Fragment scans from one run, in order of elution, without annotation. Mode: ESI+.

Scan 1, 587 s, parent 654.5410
strong (>30%): 325.323
medium (5-30%): 227.210 311.308 312.309 326.326 347.144 651.448 652.442
weak (<5%): 107.090 337.289 651.502

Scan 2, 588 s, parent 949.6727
strong (>30%): 949.673
weak (<5%): 199.175 227.208 228.211

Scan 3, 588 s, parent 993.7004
strong (>30%): 993.700
weak (<5%): 171.143 199.175 227.209 255.239 991.631

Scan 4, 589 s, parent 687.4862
strong (>30%): 687.486
medium (5-30%): 685.506
weak (<5%): 684.489

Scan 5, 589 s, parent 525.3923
strong (>30%): 525.392
weak (<5%): 522.615

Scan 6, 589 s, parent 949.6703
strong (>30%): 949.670
weak (<5%): 199.175 227.207

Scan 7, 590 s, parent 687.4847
strong (>30%): 687.485
medium (5-30%): 685.505
weak (<5%): 684.487

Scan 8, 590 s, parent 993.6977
strong (>30%): 993.698
medium (5-30%): 991.624
weak (<5%): 171.143 172.147 227.206 255.239 256.242 905.643 906.653 931.604 989.744 990.676

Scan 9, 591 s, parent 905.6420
strong (>30%): 905.642
weak (<5%): 199.175 227.207

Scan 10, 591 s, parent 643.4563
strong (>30%): 643.456
medium (5-30%): 641.476

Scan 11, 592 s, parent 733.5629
strong (>30%): 733.563
medium (5-30%): 554.528 730.532 731.533
weak (<5%): 117.094 175.138 227.207 264.276 282.287 536.520 555.532 572.539 573.544 729.534

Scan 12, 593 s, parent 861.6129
strong (>30%): 861.613
weak (<5%): 199.174 227.206

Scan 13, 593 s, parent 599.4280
strong (>30%): 599.428
weak (<5%): 315.150 597.448

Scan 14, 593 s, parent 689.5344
strong (>30%): 689.535
medium (5-30%): 552.548 553.552 686.506 687.484
weak (<5%): 326.314 510.500 513.406 534.537 573.426 633.450

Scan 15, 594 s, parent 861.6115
strong (>30%): 861.612
weak (<5%): 199.174 227.206

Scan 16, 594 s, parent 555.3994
strong (>30%): 555.400
weak (<5%): 271.122 553.409 553.897

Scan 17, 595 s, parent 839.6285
strong (>30%): 171.142 199.174 227.206 255.238
medium (5-30%): 200.177 228.209 256.241
weak (<5%): 172.145

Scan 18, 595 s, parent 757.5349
strong (>30%): 757.535
weak (<5%): 117.093 397.395 706.486 754.500 755.544 756.003

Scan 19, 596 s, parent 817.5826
strong (>30%): 817.583
weak (<5%): 199.173 227.205

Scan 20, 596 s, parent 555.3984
strong (>30%): 555.398
weak (<5%): 142.942 271.122 553.418

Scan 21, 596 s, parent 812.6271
strong (>30%): 199.173 227.205
medium (5-30%): 171.141 200.176 228.209 255.237 812.626

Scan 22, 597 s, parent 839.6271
strong (>30%): 171.141 199.173 227.205 255.237 339.333
medium (5-30%): 172.144 200.177 228.209 256.241 340.337 836.566 837.560
weak (<5%): 133.088

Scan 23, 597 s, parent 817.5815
strong (>30%): 817.582
weak (<5%): 199.173 227.205

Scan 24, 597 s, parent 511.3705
strong (>30%): 511.371
weak (<5%): 142.941 509.391

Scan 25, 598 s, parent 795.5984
strong (>30%): 171.141 199.173 227.205 255.237
medium (5-30%): 172.145 200.177 228.208 256.240 339.333

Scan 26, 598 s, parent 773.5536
strong (>30%): 773.554
weak (<5%): 773.926

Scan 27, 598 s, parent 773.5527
strong (>30%): 773.553
weak (<5%): 199.173 227.204

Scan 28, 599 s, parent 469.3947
strong (>30%): 467.343 469.395

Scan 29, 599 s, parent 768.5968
strong (>30%): 199.173 227.205
medium (5-30%): 171.141 200.176 228.208 255.237 339.332 768.597

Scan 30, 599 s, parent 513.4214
strong (>30%): 511.370 513.422
weak (<5%): 142.941

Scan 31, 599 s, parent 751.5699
strong (>30%): 199.173 227.205
medium (5-30%): 171.141 200.177 228.208 255.237 339.332
weak (<5%): 256.240 340.335

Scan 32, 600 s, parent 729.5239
strong (>30%): 729.524
weak (<5%): 339.332 340.335

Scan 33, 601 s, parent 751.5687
strong (>30%): 171.141 199.172 227.204 255.236
medium (5-30%): 172.144 200.176 228.207 256.239 339.331 340.335

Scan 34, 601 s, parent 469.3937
strong (>30%): 467.342 469.394

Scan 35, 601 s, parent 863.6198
strong (>30%): 861.604 863.619

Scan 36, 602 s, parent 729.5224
strong (>30%): 729.523
weak (<5%): 339.330

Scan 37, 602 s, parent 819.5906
strong (>30%): 817.576 819.590

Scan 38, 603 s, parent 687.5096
strong (>30%): 685.494 687.509

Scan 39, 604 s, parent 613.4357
strong (>30%): 610.404 610.906 611.408 613.435
medium (5-30%): 227.204 611.909

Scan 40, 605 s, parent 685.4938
strong (>30%): 685.494
weak (<5%): 339.329

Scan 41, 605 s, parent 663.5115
strong (>30%): 199.171 227.203 339.330 661.457 661.959
medium (5-30%): 171.140 200.175 228.207 255.235 340.332

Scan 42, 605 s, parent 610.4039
strong (>30%): 610.404
medium (5-30%): 227.203 547.403 607.424 608.428
weak (<5%): 164.923 199.171 228.206 255.234 311.297 427.358 487.381 488.385 548.406

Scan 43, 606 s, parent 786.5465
strong (>30%): 786.547
weak (<5%): 117.092 175.134 227.204 233.177 425.418 524.512 729.520 730.524 735.490 783.566 784.572

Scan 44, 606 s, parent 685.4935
strong (>30%): 685.494
weak (<5%): 685.844 685.935

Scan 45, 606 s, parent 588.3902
strong (>30%): 588.390
medium (5-30%): 227.203
weak (<5%): 199.170 228.207 585.443

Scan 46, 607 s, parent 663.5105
strong (>30%): 171.140 199.171 227.203 255.235 661.456 661.957
medium (5-30%): 200.175 228.206 256.238 339.329
weak (<5%): 172.143

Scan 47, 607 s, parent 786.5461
strong (>30%): 786.547
weak (<5%): 117.091 175.134 425.419 524.505 735.499 735.990 783.565 784.015 784.565 785.018

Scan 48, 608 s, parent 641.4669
strong (>30%): 641.467
weak (<5%): 641.804

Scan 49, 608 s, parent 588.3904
strong (>30%): 588.390
medium (5-30%): 227.202
weak (<5%): 228.206 255.236 585.431 585.477

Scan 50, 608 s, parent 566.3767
strong (>30%): 566.376
medium (5-30%): 227.202
weak (<5%): 228.207 282.281 310.314

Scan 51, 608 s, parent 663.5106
strong (>30%): 171.140 255.234 661.456 661.958
medium (5-30%): 172.143 199.171 227.203 256.238 660.476

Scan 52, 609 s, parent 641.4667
strong (>30%): 641.467
weak (<5%): 641.805

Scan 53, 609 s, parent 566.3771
strong (>30%): 566.377
medium (5-30%): 227.203
weak (<5%): 164.921 228.207 282.284 310.313

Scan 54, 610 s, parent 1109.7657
strong (>30%): 1109.766
weak (<5%): 227.203 228.207 1105.676 1105.811 1106.683 1106.809 1107.692

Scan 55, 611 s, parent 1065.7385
strong (>30%): 1065.738
weak (<5%): 227.202 228.206

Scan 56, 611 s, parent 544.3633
strong (>30%): 544.364
medium (5-30%): 227.202
weak (<5%): 228.208 541.443 542.446

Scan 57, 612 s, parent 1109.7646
strong (>30%): 1109.764
medium (5-30%): 227.204
weak (<5%): 228.205 255.234 552.541 1105.677 1105.815 1106.677 1106.802 1107.685

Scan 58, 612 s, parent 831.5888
strong (>30%): 831.589
medium (5-30%): 828.597 829.539
weak (<5%): 184.074 227.202 457.285 501.310 603.349 715.513 775.543 776.545 827.595 828.042 830.069

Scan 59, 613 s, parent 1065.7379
strong (>30%): 1065.737
weak (<5%): 227.203 228.205 1061.788

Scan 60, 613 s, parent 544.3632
strong (>30%): 544.363
weak (<5%): 95.087 227.202 228.208 255.231 283.266 541.445 542.447

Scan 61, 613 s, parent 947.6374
strong (>30%): 947.637
medium (5-30%): 943.678 944.683
weak (<5%): 227.203 228.209 721.442 944.540 945.029 945.679

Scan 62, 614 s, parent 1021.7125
strong (>30%): 1021.711
weak (<5%): 227.203 228.206

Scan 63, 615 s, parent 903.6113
strong (>30%): 903.610
weak (<5%): 227.202 228.208 677.416 738.559 899.649 900.657 901.646

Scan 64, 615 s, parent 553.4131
strong (>30%): 553.413
weak (<5%): 142.940 264.271 550.635 551.638

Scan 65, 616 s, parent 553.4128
strong (>30%): 553.413
weak (<5%): 142.940 264.270 550.634 551.637

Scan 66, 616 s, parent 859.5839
strong (>30%): 859.584
weak (<5%): 227.203 228.205 522.529 633.388 634.392 855.625 856.628 857.612

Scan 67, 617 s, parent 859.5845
strong (>30%): 859.584
weak (<5%): 227.203 228.207 522.526 633.388 634.393 855.623 856.629 857.618

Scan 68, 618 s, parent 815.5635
strong (>30%): 815.562
medium (5-30%): 589.361
weak (<5%): 227.202 590.365 811.598 812.603 813.585

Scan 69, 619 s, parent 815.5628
strong (>30%): 815.562
weak (<5%): 227.203 589.362 590.363 811.598 812.607 813.591

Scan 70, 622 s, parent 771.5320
strong (>30%): 771.532
medium (5-30%): 545.335
weak (<5%): 101.061 227.204 311.299 357.279 517.306 546.338 547.344 573.369 768.576 769.553 770.022

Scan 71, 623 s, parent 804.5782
strong (>30%): 117.092 175.135 801.577 802.580
medium (5-30%): 227.202 233.177 291.221 313.203 389.257 447.300
weak (<5%): 81.031 215.145 429.279 747.507

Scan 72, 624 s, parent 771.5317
strong (>30%): 771.533
medium (5-30%): 357.283 545.335
weak (<5%): 101.060 311.301 358.284 359.301 489.274 517.303 546.338 767.566 768.574 769.553 770.015

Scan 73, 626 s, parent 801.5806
strong (>30%): 801.582
weak (<5%): 227.203 228.207

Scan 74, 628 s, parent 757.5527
strong (>30%): 757.553
weak (<5%): 227.203

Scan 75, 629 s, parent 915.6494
strong (>30%): 915.649
weak (<5%): 171.139 227.204 309.280 310.289 367.359 913.614

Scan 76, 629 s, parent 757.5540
strong (>30%): 757.555
weak (<5%): 227.203 228.206 557.373

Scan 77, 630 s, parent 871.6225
strong (>30%): 871.622
weak (<5%): 171.140 172.142 227.203 309.283 310.286 367.361 801.580

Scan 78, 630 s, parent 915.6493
strong (>30%): 915.649
weak (<5%): 171.140 227.203 309.284 310.284 367.364 757.546 912.598 913.635

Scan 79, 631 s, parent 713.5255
strong (>30%): 713.526
weak (<5%): 538.525

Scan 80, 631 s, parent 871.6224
strong (>30%): 871.621
weak (<5%): 171.141 227.204 309.279 310.285 367.360

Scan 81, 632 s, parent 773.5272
strong (>30%): 773.526
medium (5-30%): 227.203
weak (<5%): 171.140 199.171 283.267 713.522 714.527 770.534 771.031 771.541

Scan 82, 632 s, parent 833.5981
strong (>30%): 117.092 175.135 233.177 829.603 830.606
medium (5-30%): 81.032 186.125 227.203 291.218 313.203 389.255 429.287 487.330 831.604

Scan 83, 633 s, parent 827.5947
strong (>30%): 827.594
weak (<5%): 171.140 227.202 309.281 310.282 367.359

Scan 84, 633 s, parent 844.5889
strong (>30%): 844.589
weak (<5%): 117.093 171.138 175.135 227.203 228.205 233.175 309.281 367.363 841.610 842.609

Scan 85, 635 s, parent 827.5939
strong (>30%): 827.593
weak (<5%): 171.140 309.282 367.361

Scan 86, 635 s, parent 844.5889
strong (>30%): 844.588
weak (<5%): 117.093 171.139 175.134 186.126 227.206 228.207 309.283 367.360 368.364 481.483 787.538 841.599 842.619

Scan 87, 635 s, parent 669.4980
strong (>30%): 669.499
weak (<5%): 469.318

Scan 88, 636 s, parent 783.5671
strong (>30%): 783.566
weak (<5%): 227.203 367.360

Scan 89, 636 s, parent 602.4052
strong (>30%): 602.405
medium (5-30%): 227.203
weak (<5%): 199.171 228.206 255.233 278.286 283.266 311.299 599.433 599.480 600.398

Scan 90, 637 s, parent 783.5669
strong (>30%): 783.567
weak (<5%): 171.139

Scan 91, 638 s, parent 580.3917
strong (>30%): 580.392
weak (<5%): 227.203 255.235 256.237 282.282 283.270 296.258 310.311 323.309 518.428 519.403 577.404 577.443 578.443

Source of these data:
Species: Homo sapiens
Mass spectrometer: maXis
Study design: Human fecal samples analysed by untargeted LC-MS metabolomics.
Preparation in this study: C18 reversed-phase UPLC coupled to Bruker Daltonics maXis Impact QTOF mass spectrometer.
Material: feces
Method: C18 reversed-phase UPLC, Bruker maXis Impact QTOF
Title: ONR - Human- QTOF
